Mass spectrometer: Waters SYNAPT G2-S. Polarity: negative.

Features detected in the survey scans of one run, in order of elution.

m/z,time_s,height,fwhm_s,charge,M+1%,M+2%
252.043,421,1.1e3,9,-,-,-
393.028,421,6.4e2,13,-,-,-
254.997,421,6.0e2,9,-,-,-
349.035,421,4.1e2,8,-,-,-
245.012,421,3.9e2,12,-,-,-
349.166,422,2.8e3,16,1,21,-
285.171,422,1.2e3,3,-,-,-
353.197,422,1.1e3,4,-,-,-
395.171,422,1.1e3,4,-,-,-
301.165,422,1.1e3,4,-,-,-
325.203,422,5.3e2,14,-,-,-
413.182,422,4.1e2,7,-,-,-
369.193,422,3.7e2,6,-,-,-
310.202,423,3.6e3,5,-,-,-
653.263,423,7.7e2,4,-,-,-
283.988,423,3.2e2,28,-,-,-
238.145,424,3.7e3,5,-,-,-
541.031,424,2.3e3,59,-,-,-
250.145,424,2.1e3,12,1,20,-
208.073,424,1.1e3,4,-,-,-
387.165,424,6.3e2,13,-,-,-
183.138,424,5.2e2,10,-,-,-
407.009,425,4.6e3,10,1,19,-
957.509,425,4.1e3,3,1,55,-
207.069,425,1.6e3,12,-,-,-
377.034,425,9.9e2,9,1,25,-
547.018,425,8.9e2,40,-,-,-
283.026,425,3.4e2,8,-,-,-
215.038,425,3.2e2,14,-,-,-
291.124,425,3.0e2,17,-,-,-
322.116,425,2.8e2,8,-,-,-
308.126,426,1.0e3,4,-,-,-
309.207,426,8.7e2,6,-,-,-
262.109,426,8.2e2,5,-,-,-
302.143,426,6.1e2,9,-,-,-
327.052,426,5.4e2,11,-,-,-
294.113,426,5.3e2,9,-,-,-
478.213,426,4.7e2,7,-,-,-
297.078,426,4.6e2,11,-,-,-
353.034,426,3.0e2,8,-,-,-
285.040,427,1.3e3,12,-,-,-
384.160,427,1.2e3,7,-,-,-
180.912,427,4.6e2,59,-,-,-
350.171,427,4.4e2,11,-,-,-
341.154,427,4.0e2,7,-,-,-
400.996,427,3.6e2,11,-,-,-
253.145,429,3.9e3,8,1,19,-
195.139,429,3.0e3,5,-,-,-
295.155,429,2.1e3,5,-,-,-
284.033,429,1.7e3,10,-,-,-
309.134,429,1.3e3,11,-,-,-
353.125,429,1.0e3,10,1,33,-
301.017,429,9.2e2,6,-,-,-
268.156,429,8.9e2,5,-,-,-
298.203,429,8.4e2,9,-,-,-
193.090,429,7.4e2,11,-,-,-
351.218,429,6.9e2,6,-,-,-
533.233,429,6.1e2,6,-,-,-
380.975,430,4.3e3,9,1,17,13
264.124,430,3.0e3,4,-,-,-
344.154,430,2.1e3,12,1,27,-
411.205,430,1.2e3,9,-,-,-
529.065,430,4.2e2,9,-,-,-
470.187,430,3.9e2,9,-,-,-
397.222,430,3.1e2,17,-,-,-
307.192,431,1.9e3,7,-,-,-
411.202,431,4.8e2,9,-,-,-
407.174,431,4.6e2,16,-,-,-
415.198,431,3.9e2,7,-,-,-
337.165,431,3.0e2,14,-,-,-
425.182,432,1.5e3,3,-,-,-
439.161,432,6.5e2,4,-,-,-
263.129,432,6.4e2,9,-,-,-
321.134,432,3.9e2,14,-,-,-
343.142,432,3.4e2,21,-,-,-
313.062,432,3.2e2,22,-,-,-
294.171,433,1.2e3,6,-,-,-
349.170,433,6.5e2,11,-,-,-
393.156,433,3.9e2,6,-,-,-
909.452,433,3.3e2,7,-,-,-
543.033,433,2.8e2,25,-,-,-
333.192,434,1.8e3,4,-,-,-
349.040,434,7.9e2,6,-,-,-
353.233,434,7.0e2,10,-,-,-
391.188,434,4.0e2,12,-,-,-
323.187,434,3.0e2,9,-,-,-
979.490,435,3.0e3,6,-,-,-
342.139,435,1.3e3,36,-,-,-
377.234,435,1.1e3,5,-,-,-
445.077,435,3.1e2,30,-,-,-
391.177,435,2.9e2,27,-,-,-
363.182,436,3.2e3,21,1,32,-
240.160,436,1.5e3,4,-,-,-
228.160,436,1.2e3,9,-,-,-
116.929,436,7.0e2,13,-,-,-
399.199,436,5.8e2,8,-,-,-
309.102,437,1.7e3,15,1,24,-
369.193,437,1.3e3,4,-,-,-
313.112,437,6.6e2,9,-,-,-
542.034,437,6.5e2,38,-,-,-
329.107,437,4.9e2,7,-,-,-
343.049,437,4.2e2,11,-,-,-
254.054,437,3.3e2,12,-,-,-
314.110,437,2.8e2,7,-,-,-
226.145,438,3.8e3,5,-,-,-
252.160,438,2.2e3,5,-,-,-
365.197,438,1.5e3,6,1,25,-
275.096,438,9.1e2,15,-,-,-
481.172,438,8.0e2,4,-,-,-
236.096,438,7.6e2,12,-,-,-
296.188,438,6.0e2,8,-,-,-
223.170,438,4.9e2,5,-,-,-
624.323,438,3.5e2,8,-,-,-
306.171,438,3.3e2,4,-,-,-
311.187,439,3.6e3,7,-,-,-
365.033,439,1.2e3,7,-,-,-
359.063,439,6.5e2,10,-,-,-
285.077,439,6.3e2,8,-,-,-
358.133,439,5.8e2,8,-,-,-
279.161,439,4.7e2,17,-,-,-
183.103,441,1.9e3,7,-,-,-
294.142,441,4.0e2,17,-,-,-
386.166,441,3.0e2,7,-,-,-
325.202,442,5.1e2,12,-,-,-
501.166,443,1.5e3,3,-,-,-
183.138,443,1.1e3,6,-,-,-
264.124,443,1.1e3,4,-,-,-
353.197,443,1.0e3,7,-,-,-
200.498,443,6.2e2,29,-,-,-
367.214,443,2.9e2,21,-,-,-
525.248,444,2.2e3,4,-,-,-
429.168,444,7.9e2,3,-,-,-
233.118,444,6.5e2,5,-,-,-
319.118,444,4.6e2,5,-,-,-
359.208,444,3.9e2,6,-,-,-
1067.546,445,4.8e3,4,1,60,16
1113.554,445,3.7e3,5,1,69,28
447.240,445,1.0e3,5,-,-,-
193.087,445,8.1e2,7,-,-,-
381.192,446,7.5e2,4,-,-,-
311.151,446,3.4e2,4,-,-,-
270.049,446,3.0e2,32,-,-,-
361.165,448,8.1e2,12,1,17,-
453.176,448,6.1e2,7,-,-,-
1113.539,448,4.7e2,3,-,-,-
175.024,448,4.2e2,4,-,-,-
555.046,448,3.3e2,12,-,-,-
293.140,449,1.8e3,22,-,-,-
277.144,449,6.4e2,5,-,-,-
1037.535,450,2.4e3,5,-,-,-
1105.525,450,4.3e2,4,-,-,-
414.158,450,4.0e2,9,-,-,-
409.188,450,3.3e2,16,-,-,-
527.045,450,3.1e2,12,-,-,-
528.300,450,3.0e2,8,-,-,-
253.018,450,2.8e2,10,-,-,-
415.197,452,1.1e3,5,-,-,-
309.173,452,7.5e2,12,-,-,-
327.218,452,5.6e2,5,-,-,-
277.109,452,4.8e2,6,-,-,-
563.012,452,4.1e2,52,1,38,-
207.994,452,4.0e2,48,-,-,-
200.996,452,3.8e2,33,-,-,-
199.997,453,2.1e3,99,-,-,-
403.177,453,1.1e3,5,-,-,-
303.127,453,9.3e2,11,-,-,-
411.979,453,7.6e2,21,-,-,-
279.196,453,6.8e2,5,-,-,-
422.984,453,4.8e2,9,-,-,-
398.127,453,4.1e2,9,-,-,-
310.211,453,3.6e2,16,-,-,-
548.022,453,3.3e2,14,-,-,-
294.145,453,3.1e2,10,-,-,-
372.186,453,3.1e2,8,-,-,-
500.221,453,3.0e2,11,-,-,-
239.035,453,2.8e2,6,-,-,-
379.014,454,1.9e3,9,1,19,-
335.188,454,8.5e2,4,1,24,-
313.238,454,7.8e2,9,-,-,-
395.207,454,7.6e2,13,1,43,-
383.207,454,4.1e2,8,-,-,-
267.124,454,2.8e2,8,-,-,-
305.141,455,7.4e2,12,-,-,-
299.056,455,6.1e2,7,-,-,-
385.080,455,4.3e2,5,-,-,-
201.114,455,4.0e2,5,-,-,-
513.073,455,3.0e2,7,-,-,-
335.061,456,1.4e3,9,1,19,-
268.038,456,1.3e3,7,-,-,-
337.237,456,5.6e2,9,-,-,-
393.027,456,3.5e2,6,-,-,-
377.198,457,1.1e3,15,-,-,-
237.113,457,1.1e3,11,-,-,-
315.254,457,5.9e2,5,-,-,-
259.065,457,5.4e2,9,-,-,-
293.213,457,4.6e2,6,-,-,-
602.195,457,2.9e2,25,-,-,-
953.442,458,1.8e3,30,-,-,-
367.161,458,7.3e2,4,-,-,-
200.499,458,4.9e2,9,-,-,-
